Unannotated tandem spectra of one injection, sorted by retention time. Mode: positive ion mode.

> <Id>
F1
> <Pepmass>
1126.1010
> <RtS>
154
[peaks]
{146.0631, 52}
{159.0937, 45}
{188.0699, 655}
{189.0729, 95}
{204.8603, 64}
{205.0960, 1000}
{206.0993, 219}
{227.0916, 42}
{274.0954, 62}
{397.1607, 46}
{397.2083, 46}
{404.4435, 43}
{408.0976, 63}
{458.7087, 58}
{481.2628, 43}
{569.2400, 49}
{609.6140, 43}
{662.1813, 49}
{685.3533, 46}
{752.1885, 44}
{841.3342, 46}
{874.2797, 44}
{889.2728, 49}
{892.2036, 46}
{901.7589, 44}
{922.0087, 239}
{923.0154, 131}
{982.1945, 44}

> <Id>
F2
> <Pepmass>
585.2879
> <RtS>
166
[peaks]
{112.0506, 205}
{127.0849, 1000}
{130.0518, 181}
{147.0812, 155}
{152.0582, 159}
{155.0812, 831}
{169.1333, 229}
{173.0936, 188}
{185.0882, 150}
{197.1294, 185}
{201.1214, 162}
{215.1125, 132}
{217.1130, 145}
{224.1347, 257}
{227.1058, 139}
{242.1885, 170}
{244.1309, 180}
{252.1326, 605}
{253.1380, 166}
{315.1369, 129}
{323.2080, 273}
{341.1866, 218}
{351.2042, 178}
{456.2351, 140}
{502.1724, 137}
{553.2048, 131}
{568.2863, 153}
{585.2874, 191}

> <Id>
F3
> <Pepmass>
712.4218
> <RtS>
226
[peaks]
{171.1489, 107}
{203.1406, 142}
{227.1739, 157}
{228.1386, 152}
{237.1222, 94}
{243.1357, 91}
{256.1282, 118}
{268.1219, 91}
{270.1761, 130}
{284.1230, 460}
{300.1561, 125}
{314.1268, 89}
{332.1489, 154}
{341.2148, 112}
{343.1710, 96}
{369.2148, 182}
{397.2080, 205}
{398.2204, 92}
{401.1836, 99}
{431.1509, 93}
{468.2428, 87}
{484.2609, 133}
{486.2572, 1000}
{487.2563, 276}
{488.2667, 114}
{510.2909, 120}
{596.3324, 106}
{712.4264, 91}

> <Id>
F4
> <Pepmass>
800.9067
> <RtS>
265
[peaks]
{126.0243, 142}
{177.0546, 93}
{229.1495, 159}
{284.1037, 86}
{298.6801, 94}
{299.0616, 97}
{337.2515, 180}
{356.2551, 77}
{373.3199, 81}
{396.8431, 77}
{431.7491, 103}
{452.2677, 99}
{462.2680, 400}
{480.2765, 1000}
{480.3476, 127}
{481.2858, 355}
{482.2779, 137}
{483.2656, 76}
{496.2723, 109}
{497.2686, 163}
{498.2851, 176}
{516.1965, 84}
{538.2949, 160}
{541.3092, 78}
{558.2863, 135}
{586.4022, 97}
{681.9113, 96}
{686.4036, 81}

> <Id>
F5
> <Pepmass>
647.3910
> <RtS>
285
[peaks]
{84.9325, 100}
{120.0802, 229}
{126.0239, 167}
{126.0498, 114}
{132.0989, 187}
{187.1395, 106}
{209.1325, 143}
{214.0830, 95}
{227.1346, 111}
{229.1553, 130}
{232.1835, 95}
{242.2032, 99}
{243.1786, 141}
{299.9455, 102}
{319.2436, 222}
{328.1555, 99}
{337.2473, 401}
{337.3027, 102}
{338.2572, 166}
{340.2160, 102}
{341.1697, 123}
{427.1557, 102}
{462.2630, 1000}
{463.2628, 347}
{480.2794, 190}
{555.2209, 120}
{555.2538, 99}
{596.3842, 95}

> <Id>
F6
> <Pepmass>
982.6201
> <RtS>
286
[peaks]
{70.9490, 73}
{159.1184, 82}
{249.1480, 76}
{296.2149, 67}
{323.2372, 79}
{337.2523, 136}
{338.2551, 134}
{373.1315, 70}
{383.4115, 86}
{418.3805, 80}
{443.1948, 80}
{454.3032, 68}
{462.2657, 830}
{462.3271, 112}
{463.2683, 460}
{464.2615, 189}
{474.0065, 70}
{480.2760, 678}
{481.2802, 112}
{482.2836, 106}
{498.2877, 821}
{499.2896, 303}
{512.2806, 71}
{515.9811, 68}
{516.2954, 1000}
{517.3018, 87}
{538.2919, 96}
{723.8939, 67}

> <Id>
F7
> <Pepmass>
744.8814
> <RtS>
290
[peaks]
{86.0967, 341}
{102.0759, 145}
{132.1043, 204}
{147.0777, 583}
{147.1062, 185}
{161.0929, 133}
{187.1451, 226}
{194.1216, 157}
{227.1696, 139}
{231.1669, 131}
{260.1562, 1000}
{263.1645, 157}
{359.2140, 145}
{447.2593, 137}
{455.2232, 125}
{462.2620, 292}
{488.2492, 315}
{489.2630, 226}
{490.2515, 131}
{490.3310, 145}
{490.7625, 139}
{491.2387, 137}
{510.7522, 133}
{555.2510, 129}
{616.7994, 141}
{664.2327, 135}
{700.8843, 137}
{740.6613, 131}

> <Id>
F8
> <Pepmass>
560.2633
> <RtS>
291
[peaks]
{110.0672, 128}
{120.0786, 267}
{133.0978, 137}
{148.0105, 166}
{148.1024, 162}
{171.1105, 157}
{183.1178, 180}
{187.1423, 139}
{205.1502, 141}
{236.1532, 148}
{237.1777, 139}
{337.2508, 141}
{347.2701, 159}
{404.1268, 187}
{409.2097, 134}
{410.3083, 146}
{445.1724, 137}
{446.1796, 144}
{462.2731, 141}
{506.2268, 194}
{507.2719, 134}
{520.2344, 189}
{525.2429, 130}
{534.2147, 144}
{551.2031, 130}
{557.2573, 144}
{558.2465, 228}
{560.2604, 1000}

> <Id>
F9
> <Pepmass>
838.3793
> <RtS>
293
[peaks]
{88.0401, 121}
{109.0561, 112}
{120.0788, 129}
{134.0399, 98}
{176.0643, 106}
{187.0746, 96}
{187.1426, 112}
{215.1405, 124}
{219.0447, 116}
{256.1660, 99}
{277.1346, 122}
{277.1610, 90}
{279.1343, 1000}
{280.1400, 184}
{280.1996, 93}
{281.1328, 165}
{344.1180, 103}
{392.2082, 93}
{454.2743, 111}
{462.2916, 90}
{490.2569, 98}
{494.2633, 90}
{530.2487, 155}
{548.2183, 98}
{551.8080, 93}
{696.4244, 93}
{752.2992, 107}
{768.8513, 91}

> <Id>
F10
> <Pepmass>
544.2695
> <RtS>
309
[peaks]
{81.0682, 105}
{95.0592, 124}
{110.0674, 135}
{121.1016, 138}
{175.1555, 113}
{187.1416, 178}
{191.1450, 105}
{208.0564, 109}
{215.1347, 127}
{236.0882, 109}
{251.1607, 113}
{254.1952, 125}
{258.1904, 109}
{270.1537, 135}
{284.0840, 138}
{293.1649, 107}
{304.1575, 104}
{400.8095, 125}
{409.3231, 111}
{417.2193, 109}
{443.3142, 182}
{475.2590, 115}
{499.7968, 109}
{509.7786, 122}
{538.2501, 144}
{538.6494, 124}
{542.2446, 147}
{544.2719, 1000}

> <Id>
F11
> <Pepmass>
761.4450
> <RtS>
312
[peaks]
{86.0980, 166}
{120.0896, 131}
{126.0209, 152}
{136.0681, 126}
{159.0984, 175}
{166.0709, 150}
{234.1324, 147}
{243.1324, 126}
{278.1644, 126}
{288.1488, 131}
{343.1706, 133}
{349.1324, 145}
{349.1732, 147}
{355.2616, 129}
{419.6992, 147}
{424.2440, 131}
{432.3483, 133}
{464.2817, 715}
{465.2852, 544}
{482.2840, 353}
{483.3051, 131}
{500.2970, 154}
{522.2877, 1000}
{523.2829, 320}
{523.3679, 135}
{524.2901, 180}
{631.2547, 143}
{693.1908, 135}

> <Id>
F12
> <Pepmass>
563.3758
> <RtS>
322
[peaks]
{87.1026, 98}
{99.0422, 90}
{129.1059, 172}
{135.1146, 104}
{144.0974, 122}
{150.0565, 94}
{176.8856, 85}
{200.0351, 90}
{200.1420, 90}
{204.1411, 85}
{244.0883, 110}
{245.1329, 99}
{271.2068, 90}
{272.1701, 88}
{308.1749, 93}
{377.3836, 88}
{379.1891, 84}
{384.2964, 93}
{389.0692, 90}
{393.3233, 122}
{450.3766, 85}
{451.4868, 85}
{454.2703, 111}
{458.1255, 94}
{481.0446, 90}
{546.2608, 93}
{561.3315, 98}
{563.3815, 1000}

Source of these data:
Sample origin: Mus musculus
Instrument: maXis
Sex: female
Extract: ethanol-water (9:1)
Method: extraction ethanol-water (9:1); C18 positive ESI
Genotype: germ free
Health: healthy
Study: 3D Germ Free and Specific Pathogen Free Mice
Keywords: mouse
